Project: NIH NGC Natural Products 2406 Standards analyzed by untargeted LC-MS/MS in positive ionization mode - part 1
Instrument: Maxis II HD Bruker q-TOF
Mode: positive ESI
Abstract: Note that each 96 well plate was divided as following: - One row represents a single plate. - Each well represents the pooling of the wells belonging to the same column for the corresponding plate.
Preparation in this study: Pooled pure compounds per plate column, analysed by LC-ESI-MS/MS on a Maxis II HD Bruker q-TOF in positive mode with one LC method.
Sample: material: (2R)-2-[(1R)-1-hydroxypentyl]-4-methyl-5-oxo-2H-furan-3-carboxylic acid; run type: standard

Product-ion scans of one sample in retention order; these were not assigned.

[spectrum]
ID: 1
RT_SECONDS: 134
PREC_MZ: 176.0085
n	Mass	Abund
1	77.991	3.7
2	86.002	36.1
3	86.992	23.9
4	95.008	100.0
5	95.083	3.8
6	95.999	8.5
7	97.994	11.0
8	104.013	26.3
9	106.960	5.5
10	107.003	5.8
11	116.006	41.4
12	120.002	4.2
13	125.011	7.6
14	146.006	4.1

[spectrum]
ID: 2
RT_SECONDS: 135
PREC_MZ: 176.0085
n	Mass	Abund
1	70.975	4.0
2	76.998	10.9
3	86.004	33.8
4	95.009	100.0
5	96.002	16.8
6	97.003	4.1
7	102.954	5.5
8	104.013	32.1
9	107.003	12.8
10	107.991	5.7
11	116.006	51.7
12	117.997	3.5
13	125.011	6.3
14	146.007	13.7

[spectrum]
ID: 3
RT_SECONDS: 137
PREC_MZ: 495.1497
n	Mass	Abund
1	107.053	13.9
2	179.033	13.1
3	183.028	37.4
4	193.051	16.5
5	197.042	22.2
6	209.045	12.6
7	211.028	13.5
8	221.044	26.8
9	239.057	12.7
10	249.044	20.6
11	441.117	13.9
12	459.134	56.2
13	477.147	18.2
14	495.153	100.0

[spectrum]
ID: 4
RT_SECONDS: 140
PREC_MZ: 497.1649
n	Mass	Abund
1	143.035	16.6
2	155.033	10.5
3	183.025	9.2
4	187.024	11.3
5	195.027	10.5
6	197.044	45.7
7	206.059	9.7
8	221.045	9.7
9	267.051	52.7
10	379.141	10.0
11	415.134	12.2
12	461.145	57.3
13	479.156	73.4
14	497.167	100.0

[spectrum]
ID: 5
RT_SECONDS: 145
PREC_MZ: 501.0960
n	Mass	Abund
1	134.978	71.5
2	145.016	20.7
3	152.988	70.2
4	170.999	38.9
5	187.010	26.6
6	205.022	49.6
7	207.019	21.8
8	217.002	23.3
9	249.012	35.4
10	258.993	24.2
11	277.007	100.0
12	295.018	55.2
13	337.007	22.5
14	355.020	39.5

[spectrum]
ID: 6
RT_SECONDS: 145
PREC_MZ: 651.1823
n	Mass	Abund
1	134.978	66.8
2	152.990	64.2
3	170.997	28.5
4	187.009	28.4
5	205.021	49.1
6	223.034	22.4
7	235.014	19.3
8	249.012	35.4
9	258.994	19.4
10	267.020	31.4
11	277.008	100.0
12	295.018	37.5
13	311.030	19.2
14	355.017	38.5

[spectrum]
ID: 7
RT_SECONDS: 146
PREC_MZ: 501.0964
n	Mass	Abund
1	134.979	97.9
2	152.990	86.1
3	170.998	44.1
4	187.008	16.8
5	189.008	21.8
6	205.020	35.8
7	230.999	30.7
8	249.014	30.5
9	267.023	17.8
10	277.005	100.0
11	295.015	26.7
12	337.012	20.8
13	355.021	26.0
14	363.078	17.8

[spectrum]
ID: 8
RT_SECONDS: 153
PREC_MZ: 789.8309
n	Mass	Abund
1	85.029	13.1
2	97.028	5.8
3	145.049	6.3
4	237.029	9.9
5	365.075	9.7
6	409.118	14.2
7	425.100	9.9
8	475.144	5.9
9	484.149	6.8
10	711.325	100.0
11	711.826	77.3
12	712.323	27.9
13	712.833	8.1
14	720.830	5.9

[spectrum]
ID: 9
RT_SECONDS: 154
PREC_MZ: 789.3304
n	Mass	Abund
1	85.026	9.1
2	129.055	6.6
3	237.028	10.3
4	255.056	4.8
5	305.059	9.3
6	365.078	6.5
7	407.084	8.5
8	409.130	11.4
9	425.100	9.6
10	711.324	100.0
11	711.824	65.4
12	712.328	25.0
13	712.822	5.4
14	720.318	5.1

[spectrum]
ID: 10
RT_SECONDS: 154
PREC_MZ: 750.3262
n	Mass	Abund
1	85.027	29.4
2	127.034	21.6
3	129.056	22.8
4	201.164	21.4
5	237.029	32.4
6	328.087	22.8
7	365.077	32.6
8	407.094	21.2
9	409.130	47.0
10	425.097	35.2
11	529.321	18.5
12	711.328	100.0
13	711.833	87.2
14	712.336	53.6

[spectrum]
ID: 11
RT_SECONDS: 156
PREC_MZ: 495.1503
n	Mass	Abund
1	175.040	10.2
2	187.035	11.4
3	193.011	13.8
4	197.045	48.5
5	249.038	15.2
6	267.050	28.0
7	301.037	10.9
8	403.103	17.0
9	431.139	18.2
10	435.130	17.5
11	459.138	20.5
12	477.141	100.0
13	478.148	13.1
14	495.156	79.9

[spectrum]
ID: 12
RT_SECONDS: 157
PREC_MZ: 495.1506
n	Mass	Abund
1	101.025	14.8
2	189.045	11.7
3	197.046	42.9
4	217.052	13.1
5	221.044	13.8
6	245.040	11.2
7	267.052	35.6
8	301.034	13.6
9	401.134	11.0
10	435.128	19.4
11	459.134	31.4
12	477.141	73.2
13	478.143	21.6
14	495.152	100.0

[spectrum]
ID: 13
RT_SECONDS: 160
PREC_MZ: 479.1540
n	Mass	Abund
1	95.084	5.5
2	151.036	5.2
3	171.027	5.8
4	183.031	6.7
5	197.047	11.1
6	221.044	13.6
7	279.128	6.7
8	319.042	8.9
9	371.148	5.4
10	415.147	6.9
11	443.136	34.8
12	461.148	42.3
13	462.145	10.4
14	479.157	100.0

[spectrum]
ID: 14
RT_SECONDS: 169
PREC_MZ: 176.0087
n	Mass	Abund
1	76.984	3.3
2	76.999	9.1
3	86.003	32.0
4	86.113	3.0
5	86.993	4.7
6	87.988	2.7
7	95.009	100.0
8	97.003	5.6
9	104.015	51.3
10	107.000	5.8
11	116.004	14.7
12	125.012	9.5
13	138.973	4.5
14	146.008	5.6

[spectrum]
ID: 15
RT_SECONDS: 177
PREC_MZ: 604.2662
n	Mass	Abund
1	93.073	41.7
2	121.101	56.2
3	223.065	32.7
4	241.076	100.0
5	259.085	59.9
6	265.082	27.4
7	273.099	22.6
8	283.089	33.0
9	301.097	48.3
10	431.185	76.8
11	440.191	62.7
12	440.696	19.2
13	521.219	28.5
14	551.230	24.4

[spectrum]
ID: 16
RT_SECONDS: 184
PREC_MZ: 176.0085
n	Mass	Abund
1	76.998	8.1
2	86.002	33.3
3	86.995	11.7
4	91.913	4.7
5	95.009	100.0
6	95.999	11.9
7	104.013	37.8
8	107.124	5.0
9	116.005	20.0
10	118.001	6.8
11	118.988	4.3
12	125.011	32.0
13	126.010	4.8
14	146.009	11.8

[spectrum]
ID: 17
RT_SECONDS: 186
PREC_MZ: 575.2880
n	Mass	Abund
1	79.020	9.5
2	83.047	4.9
3	85.027	7.0
4	93.070	30.0
5	111.043	7.9
6	111.079	7.4
7	121.100	41.2
8	129.055	8.1
9	149.096	15.6
10	167.108	10.8
11	295.155	44.7
12	296.159	6.2
13	313.165	100.0
14	314.169	16.5

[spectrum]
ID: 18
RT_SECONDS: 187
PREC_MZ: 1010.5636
n	Mass	Abund
1	83.049	7.3
2	85.027	6.4
3	93.073	7.8
4	121.103	12.6
5	122.106	6.2
6	149.096	8.7
7	161.096	5.6
8	167.109	9.4
9	295.150	22.8
10	313.167	100.0
11	380.178	5.0
12	387.076	5.7
13	479.234	5.6
14	519.252	4.9

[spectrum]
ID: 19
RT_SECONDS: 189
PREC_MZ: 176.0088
n	Mass	Abund
1	72.102	12.9
2	79.028	11.4
3	86.003	69.5
4	86.992	40.6
5	95.010	95.1
6	95.998	18.5
7	97.993	12.6
8	98.987	12.8
9	103.850	11.0
10	104.015	100.0
11	107.004	19.0
12	108.993	12.4
13	116.006	51.6
14	125.011	21.7

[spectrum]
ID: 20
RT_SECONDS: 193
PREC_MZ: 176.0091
n	Mass	Abund
1	74.982	4.9
2	76.997	3.9
3	86.003	23.3
4	86.994	19.2
5	95.010	100.0
6	96.003	11.9
7	104.014	56.5
8	105.011	4.4
9	108.016	5.9
10	116.006	50.0
11	116.036	4.1
12	117.009	4.9
13	125.013	19.3
14	146.003	8.3

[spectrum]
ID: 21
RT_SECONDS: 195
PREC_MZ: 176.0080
n	Mass	Abund
1	77.001	8.6
2	86.004	35.2
3	88.000	4.9
4	94.986	6.6
5	95.011	100.0
6	96.002	18.7
7	97.994	5.2
8	102.951	5.2
9	104.014	16.6
10	107.994	13.6
11	116.006	55.1
12	125.014	13.0
13	138.953	5.2
14	146.017	13.1

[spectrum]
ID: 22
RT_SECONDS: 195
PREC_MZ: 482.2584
n	Mass	Abund
1	121.102	14.1
2	164.107	18.3
3	178.124	8.1
4	204.138	12.1
5	209.007	14.6
6	210.112	16.0
7	224.130	18.5
8	242.155	8.4
9	288.165	11.3
10	289.109	8.6
11	312.226	22.2
12	358.238	100.0
13	359.242	17.6
14	404.245	31.6

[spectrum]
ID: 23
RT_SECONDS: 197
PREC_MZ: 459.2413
n	Mass	Abund
1	79.020	100.0
2	81.018	15.1
3	105.075	13.3
4	107.083	11.8
5	125.060	12.0
6	133.102	11.8
7	157.099	10.9
8	159.118	10.4
9	173.134	13.9
10	285.226	15.0
11	335.232	29.9
12	363.217	60.9
13	423.245	11.3
14	435.181	10.5

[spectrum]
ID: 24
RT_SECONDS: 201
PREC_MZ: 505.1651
n	Mass	Abund
1	210.069	8.7
2	238.065	11.0
3	253.089	100.0
4	254.092	12.0

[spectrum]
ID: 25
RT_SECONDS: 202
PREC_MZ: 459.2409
n	Mass	Abund
1	79.021	100.0
2	81.017	3.8
3	93.069	4.5
4	95.087	4.0
5	107.087	10.5
6	109.101	3.8
7	121.101	10.6
8	149.134	5.4
9	285.181	7.2
10	303.196	5.1
11	335.224	18.9
12	363.221	45.1
13	364.227	4.9
14	459.239	5.4

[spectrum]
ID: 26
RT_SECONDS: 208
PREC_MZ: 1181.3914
n	Mass	Abund
1	93.075	5.7
2	119.088	4.1
3	185.114	12.0
4	215.778	4.2
5	389.881	3.7
6	396.716	4.1
7	409.057	6.2
8	409.127	100.0
9	410.127	13.5
10	427.138	6.5
11	430.121	3.8
12	461.121	5.1
13	541.308	6.5
14	622.315	4.1

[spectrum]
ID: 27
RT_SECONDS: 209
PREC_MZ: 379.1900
n	Mass	Abund
1	91.054	10.9
2	93.068	3.5
3	105.070	4.4
4	107.047	6.0
5	121.064	8.1
6	121.099	2.9
7	123.078	3.7
8	133.102	7.8
9	134.075	4.1
10	147.111	3.0
11	149.096	100.0
12	150.100	7.3
13	163.039	35.1
14	217.160	3.3

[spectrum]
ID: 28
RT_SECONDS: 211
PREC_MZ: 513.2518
n	Mass	Abund
1	79.021	44.7
2	119.083	11.8
3	133.100	25.3
4	145.102	17.6
5	159.116	20.7
6	173.132	22.5
7	187.151	19.1
8	189.164	12.6
9	199.146	12.0
10	201.162	13.9
11	269.190	21.6
12	297.185	14.0
13	315.196	100.0
14	316.198	12.0

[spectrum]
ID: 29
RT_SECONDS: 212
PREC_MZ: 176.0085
n	Mass	Abund
1	74.969	9.9
2	77.987	9.5
3	86.006	31.2
4	87.996	10.2
5	95.009	100.0
6	96.005	13.0
7	96.996	9.0
8	104.014	61.3
9	107.982	10.7
10	109.988	12.1
11	116.005	44.4
12	117.000	10.0
13	125.011	21.4
14	146.006	33.8

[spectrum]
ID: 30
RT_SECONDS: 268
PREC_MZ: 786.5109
n	Mass	Abund
1	95.085	12.2
2	119.086	16.2
3	133.099	13.4
4	159.119	18.3
5	171.115	13.2
6	185.133	11.6
7	211.149	14.8
8	215.178	12.1
9	267.212	52.8
10	268.213	10.4
11	285.222	100.0
12	286.225	23.9
13	315.198	11.1
14	599.428	18.9

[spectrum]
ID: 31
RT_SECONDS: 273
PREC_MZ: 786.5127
n	Mass	Abund
1	95.085	10.5
2	131.083	11.0
3	133.101	23.8
4	147.115	15.9
5	159.113	12.6
6	171.117	14.7
7	173.134	12.9
8	187.147	16.5
9	213.168	11.0
10	267.211	32.0
11	285.222	100.0
12	286.224	13.2
13	297.184	16.1
14	315.194	18.5

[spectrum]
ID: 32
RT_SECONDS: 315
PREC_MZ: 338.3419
n	Mass	Abund
1	79.053	58.5
2	83.087	49.4
3	86.058	41.3
4	109.108	41.0
5	137.133	53.2
6	139.113	100.0
7	151.150	51.2
8	156.139	57.2
9	163.154	38.2
10	205.202	38.9
11	223.204	43.8
12	303.309	52.2
13	320.334	46.1
14	321.321	64.6

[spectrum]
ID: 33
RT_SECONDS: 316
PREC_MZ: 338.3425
n	Mass	Abund
1	72.041	18.9
2	81.067	21.5
3	83.082	53.3
4	97.103	27.7
5	111.082	37.4
6	125.100	22.1
7	135.113	32.2
8	142.123	20.8
9	226.227	21.4
10	296.310	24.4
11	303.299	20.6
12	321.319	85.2
13	322.328	29.3
14	338.347	100.0

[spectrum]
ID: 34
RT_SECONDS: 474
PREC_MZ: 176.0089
n	Mass	Abund
1	76.997	5.1
2	86.003	29.4
3	86.992	12.7
4	95.009	100.0
5	96.005	7.6
6	99.007	2.9
7	104.014	54.1
8	107.001	5.1
9	108.996	4.7
10	109.991	3.3
11	116.005	45.9
12	116.994	3.6
13	125.010	22.2
14	146.007	16.3

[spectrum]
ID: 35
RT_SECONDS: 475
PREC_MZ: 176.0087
n	Mass	Abund
1	76.997	6.5
2	77.988	2.5
3	86.003	16.4
4	86.992	10.8
5	95.008	100.0
6	95.998	7.7
7	104.014	33.7
8	107.000	3.2
9	108.994	2.9
10	116.005	28.0
11	119.999	2.2
12	125.010	19.0
13	137.001	3.4
14	146.009	7.7

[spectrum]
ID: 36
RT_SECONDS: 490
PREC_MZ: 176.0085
n	Mass	Abund
1	76.999	7.5
2	77.987	4.9
3	86.005	48.2
4	86.996	16.7
5	95.009	100.0
6	95.997	14.8
7	104.013	77.1
8	105.017	5.3
9	116.006	37.5
10	116.999	6.8
11	117.999	6.0
12	125.011	8.0
13	137.001	7.3
14	146.003	9.2

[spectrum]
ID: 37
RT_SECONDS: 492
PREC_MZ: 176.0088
n	Mass	Abund
1	76.996	7.9
2	77.985	6.3
3	79.018	2.8
4	86.003	22.7
5	86.993	2.9
6	95.009	100.0
7	96.004	4.2
8	103.992	4.2
9	104.014	30.6
10	109.024	3.3
11	113.019	6.6
12	116.004	32.7
13	125.010	7.2
14	146.006	7.8

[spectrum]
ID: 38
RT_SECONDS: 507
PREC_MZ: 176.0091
n	Mass	Abund
1	76.998	11.4
2	77.988	7.8
3	86.003	86.9
4	86.994	29.7
5	94.940	7.5
6	95.009	100.0
7	95.955	7.5
8	96.000	18.2
9	104.014	85.2
10	109.984	6.6
11	116.005	17.4
12	125.012	7.8
13	137.003	12.6
14	146.007	13.1

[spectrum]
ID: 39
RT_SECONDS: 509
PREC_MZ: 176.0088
n	Mass	Abund
1	70.981	4.6
2	86.002	21.0
3	90.902	2.6
4	95.009	100.0
5	96.008	8.8
6	97.997	10.3
7	102.952	9.2
8	104.014	53.2
9	105.012	4.2
10	107.991	4.3
11	116.006	22.0
12	125.005	6.4
13	136.958	2.2
14	157.893	2.5
